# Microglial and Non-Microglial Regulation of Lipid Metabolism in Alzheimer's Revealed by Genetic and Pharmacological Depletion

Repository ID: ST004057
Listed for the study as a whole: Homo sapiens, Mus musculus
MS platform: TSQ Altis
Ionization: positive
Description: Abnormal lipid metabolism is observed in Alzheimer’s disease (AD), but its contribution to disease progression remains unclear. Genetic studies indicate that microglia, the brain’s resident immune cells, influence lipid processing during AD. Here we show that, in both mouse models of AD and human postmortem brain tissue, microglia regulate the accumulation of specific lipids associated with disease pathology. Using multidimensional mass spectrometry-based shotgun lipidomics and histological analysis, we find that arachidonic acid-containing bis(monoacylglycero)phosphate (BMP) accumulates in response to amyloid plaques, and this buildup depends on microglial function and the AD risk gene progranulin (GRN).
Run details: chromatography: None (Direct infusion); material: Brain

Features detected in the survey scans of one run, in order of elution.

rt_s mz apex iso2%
358 778.3 2.6e5 -
358 899.9 2.2e5 -
358 825.0 2.1e5 -
358 916.6 2.0e5 -
358 943.1 1.5e5 -
359 880.9 2.2e5 -
359 905.9 2.2e5 -
359 666.0 1.5e5 -
360 923.1 2.6e5 -
360 705.7 2.5e5 -
360 600.8 2.4e5 -
360 718.5 2.2e5 -
360 622.1 2.1e5 -
360 612.9 2.1e5 -
360 881.8 2.2e5 -
361 684.8 2.6e5 -
361 710.1 2.6e5 -
361 941.5 2.6e5 -
361 996.3 2.4e5 -
361 969.5 2.4e5 -
361 715.8 2.3e5 -
361 623.9 1.9e5 -
362 918.3 2.3e5 -
362 831.9 1.9e5 -
363 611.2 2.3e5 -
363 958.8 2.1e5 -
363 995.6 1.8e5 -
364 909.9 2.5e5 -
364 905.0 2.3e5 -
364 613.5 2.2e5 -
364 720.9 2.2e5 -
364 688.0 1.9e5 -
364 668.6 1.8e5 -
364 630.7 1.8e5 -
364 666.5 2.5e5 -
364 617.9 2.3e5 -
364 619.9 2.3e5 -
364 689.5 2.2e5 -
364 705.4 2.0e5 -
365 717.3 2.5e5 -
365 662.4 2.4e5 -
365 982.7 2.4e5 -
365 614.1 2.3e5 -
365 919.5 2.3e5 -
365 863.1 2.3e5 -
365 917.4 2.2e5 -
365 620.7 2.2e5 -
365 660.0 2.0e5 -
365 649.0 1.9e5 -
366 653.1 2.5e5 -
366 958.1 1.8e5 -
367 913.3 2.3e5 -
367 952.0 2.2e5 -
367 877.0 1.7e5 -
368 825.7 2.6e5 -
368 720.6 2.5e5 -
368 880.1 2.5e5 -
368 689.0 2.4e5 -
368 638.0 2.3e5 -
368 719.1 2.1e5 -
368 985.5 2.0e5 -
368 712.9 2.0e5 -
368 898.1 1.4e5 -
368 602.2 2.6e5 -
368 885.8 2.4e5 -
368 614.6 2.4e5 -
368 630.9 2.4e5 -
368 684.0 2.1e5 -
368 655.5 2.1e5 -
368 997.2 2.0e5 -
368 961.8 1.7e5 -
369 960.5 2.5e5 -
369 678.3 2.4e5 -
369 876.2 2.3e5 -
369 656.1 2.2e5 -
369 657.9 2.0e5 -
369 890.0 2.0e5 -
369 924.9 1.9e5 -
369 917.1 1.8e5 -
370 978.7 2.5e5 -
370 941.1 2.3e5 -
370 975.1 2.2e5 -
370 677.5 1.9e5 -
371 900.9 2.6e5 -
371 603.8 2.4e5 -
371 689.9 2.4e5 -
371 608.1 2.3e5 -
371 663.8 2.0e5 -
372 858.2 2.6e5 -
372 885.5 2.4e5 -
372 953.1 2.2e5 -
372 612.6 2.1e5 -
372 899.2 2.0e5 -
372 869.0 1.7e5 -
372 704.6 2.5e5 -
372 891.0 2.1e5 -
372 993.4 1.9e5 -
372 973.0 1.4e5 -
373 605.4 2.7e5 -
373 966.1 2.2e5 -
373 875.2 1.9e5 -
374 921.0 2.6e5 -
374 954.1 2.6e5 -
374 974.6 2.5e5 -
374 935.2 2.3e5 -
374 662.9 2.3e5 -
374 645.8 2.3e5 -
374 666.1 2.2e5 -
374 912.7 2.2e5 -
374 668.6 2.0e5 -
374 981.0 2.0e5 -
374 995.2 1.8e5 -
374 962.2 1.8e5 -
375 923.5 2.6e5 -
375 649.6 2.5e5 -
375 936.9 2.4e5 -
375 989.0 2.2e5 -
375 915.7 1.8e5 -
376 731.9 2.5e5 -
376 663.4 2.4e5 -
376 615.3 2.3e5 -
376 991.6 2.2e5 -
376 926.1 2.0e5 -
376 616.3 1.9e5 -
376 640.5 2.6e5 -
377 601.7 2.7e5 -
377 600.9 2.6e5 -
377 613.1 2.5e5 -
377 647.1 2.3e5 -
377 688.0 2.3e5 -
377 942.2 2.2e5 -
377 665.0 2.1e5 -
378 895.4 2.6e5 -
378 727.9 2.5e5 -
378 656.9 2.3e5 -
378 879.0 1.9e5 -
378 993.8 1.9e5 -
379 611.1 2.6e5 -
379 970.4 2.4e5 -
379 697.7 2.3e5 -
379 928.9 2.3e5 -
379 703.8 2.1e5 -
379 612.3 2.0e5 -
379 991.3 1.8e5 -
380 663.7 2.7e5 -
380 965.0 2.1e5 -
380 927.8 2.0e5 -
380 868.0 2.0e5 -
380 744.0 2.3e5 -
380 960.2 1.9e5 -
380 994.7 1.8e5 -
380 968.1 1.7e5 -
380 923.0 1.7e5 -
380 889.8 1.6e5 -
381 610.5 2.3e5 -
381 920.1 2.3e5 -
381 957.2 2.1e5 -
381 997.3 2.1e5 -
381 865.9 1.9e5 -
381 892.9 1.9e5 -
381 660.0 1.7e5 -
382 720.4 2.6e5 -
382 618.4 2.5e5 -
382 617.1 2.5e5 -
382 717.3 2.4e5 -
382 917.0 1.8e5 -
382 941.0 1.8e5 -
382 702.9 1.6e5 -
382 899.9 1.4e5 -
383 653.9 2.3e5 -
383 623.5 2.2e5 -
383 687.2 2.1e5 -
384 981.9 2.3e5 -
384 989.9 2.1e5 -
384 621.9 1.9e5 -
384 955.0 1.7e5 -
384 608.3 2.6e5 -
384 634.5 2.4e5 -
384 674.9 2.4e5 -
384 645.1 2.3e5 -
384 620.1 2.2e5 -
384 983.9 1.6e5 -
385 702.0 2.4e5 -
385 968.5 2.3e5 -
385 993.4 2.0e5 -
385 882.0 1.8e5 -
386 689.9 2.2e5 -
387 671.8 2.5e5 -
387 976.3 2.4e5 -
387 658.4 2.1e5 -
387 970.0 1.8e5 -
387 975.4 1.7e5 -
388 920.6 2.6e5 -
388 718.2 2.2e5 -
388 829.9 2.1e5 -
388 627.7 2.3e5 -
388 604.9 2.2e5 -
388 662.0 2.2e5 -
388 901.0 1.4e5 -
389 939.9 2.2e5 -
389 943.1 2.2e5 -
389 728.0 2.0e5 -
389 714.0 2.0e5 -
389 951.0 1.7e5 -
390 606.0 2.5e5 -
390 612.5 2.0e5 -
390 729.9 2.0e5 -
391 705.2 2.7e5 -
391 620.5 2.7e5 -
391 876.9 2.2e5 -
391 967.2 2.2e5 -
391 610.8 2.2e5 -
391 868.9 2.1e5 -
391 883.2 2.0e5 -
391 678.1 2.0e5 -
391 985.4 1.7e5 -
392 872.3 2.7e5 -
392 709.2 2.6e5 -
392 945.0 2.4e5 -
392 988.9 2.2e5 -
392 926.9 2.2e5 -
392 910.8 2.2e5 -
392 971.8 2.2e5 -
392 999.4 2.1e5 -
392 987.9 2.1e5 -
392 998.6 2.1e5 -
392 992.3 2.0e5 -
392 965.9 1.7e5 -
392 956.3 2.6e5 -
392 663.4 2.4e5 -
392 885.9 2.2e5 -
392 728.9 2.2e5 -
392 656.7 2.2e5 -
392 924.1 1.9e5 -
393 622.1 2.4e5 -
393 748.9 2.4e5 -
393 675.9 2.4e5 -
393 892.7 2.1e5 -
393 623.3 2.0e5 -
393 868.1 2.0e5 -
393 954.0 1.9e5 -
393 958.2 1.8e5 -
394 660.7 2.6e5 -
394 652.0 2.0e5 -
394 878.0 1.8e5 -
395 991.2 1.7e5 -
395 703.8 1.5e5 -
396 611.1 2.0e5 -
396 884.9 2.2e5 -
396 919.6 2.2e5 -
397 973.8 2.4e5 -
397 863.4 2.4e5 -
397 660.2 2.3e5 -
397 984.1 2.3e5 -
398 609.5 2.3e5 -
398 926.2 2.1e5 -
398 912.9 2.1e5 -
398 719.9 2.1e5 -
398 992.7 1.9e5 -
398 925.2 1.7e5 -
398 857.8 1.6e5 -
399 683.9 2.6e5 -
399 910.1 2.4e5 -
399 689.5 2.4e5 -
399 803.9 2.4e5 -
399 630.0 2.3e5 -
399 976.0 1.2e5 -
400 621.4 2.6e5 -
400 928.9 2.5e5 -
400 970.2 2.1e5 -
400 689.0 2.0e5 -
400 991.9 1.8e5 -
400 657.0 2.3e5 -
400 672.6 2.3e5 -
400 957.1 2.1e5 -
400 671.9 9.3e4 -
401 972.7 2.7e5 -
401 954.4 2.3e5 -
401 962.8 2.3e5 -
401 619.2 2.2e5 -
402 643.8 2.5e5 -
402 612.9 2.2e5 -
402 870.1 2.0e5 -
402 908.1 1.6e5 -
402 603.6 1.5e5 -
403 912.6 2.6e5 -
403 942.1 2.3e5 -
404 719.0 2.1e5 -
404 908.8 1.9e5 -
404 922.1 1.9e5 -
404 998.9 1.8e5 -
404 863.1 1.7e5 -
404 653.9 1.2e5 -
404 635.3 2.6e5 -
404 902.3 2.5e5 -
404 664.2 2.4e5 -
404 644.4 2.0e5 -
404 980.2 1.8e5 -
404 994.0 1.6e5 -
405 699.7 2.6e5 -
405 638.0 2.4e5 -
405 608.7 2.0e5 -
406 698.1 2.4e5 -
406 936.7 2.4e5 -
407 895.8 2.6e5 -
407 635.9 2.3e5 -
407 656.2 2.3e5 -
407 713.7 2.1e5 -
407 939.0 2.0e5 -
407 990.8 1.8e5 -
407 704.2 1.8e5 -
408 673.0 2.7e5 -
408 912.4 2.7e5 -
408 673.9 2.1e5 -
408 845.9 2.1e5 -
408 983.2 2.0e5 -
408 965.5 1.9e5 -
408 733.8 1.3e5 -
408 956.2 2.3e5 -
408 889.8 2.1e5 -
408 950.3 2.0e5 -
409 778.2 2.3e5 -
409 672.0 2.0e5 -
409 668.0 1.8e5 -
410 659.0 2.2e5 -
410 928.2 1.9e5 -
411 826.8 2.4e5 -
411 747.8 2.3e5 -
411 878.8 2.2e5 -
411 892.9 2.1e5 -
411 933.8 2.0e5 -
412 690.6 2.7e5 -
412 975.9 2.2e5 -
412 997.8 2.0e5 -
412 867.8 2.0e5 -
412 912.1 1.9e5 -
412 958.6 2.2e5 -
412 919.7 2.1e5 -
412 885.2 1.9e5 -
412 965.0 1.6e5 -
412 655.0 1.6e5 -
413 985.1 1.6e5 -
413 883.1 1.4e5 -
414 962.4 2.5e5 -
414 717.0 2.2e5 -
414 667.6 2.2e5 -
415 656.5 2.3e5 -
415 900.2 2.1e5 -
416 677.7 2.6e5 -
416 639.6 2.6e5 -
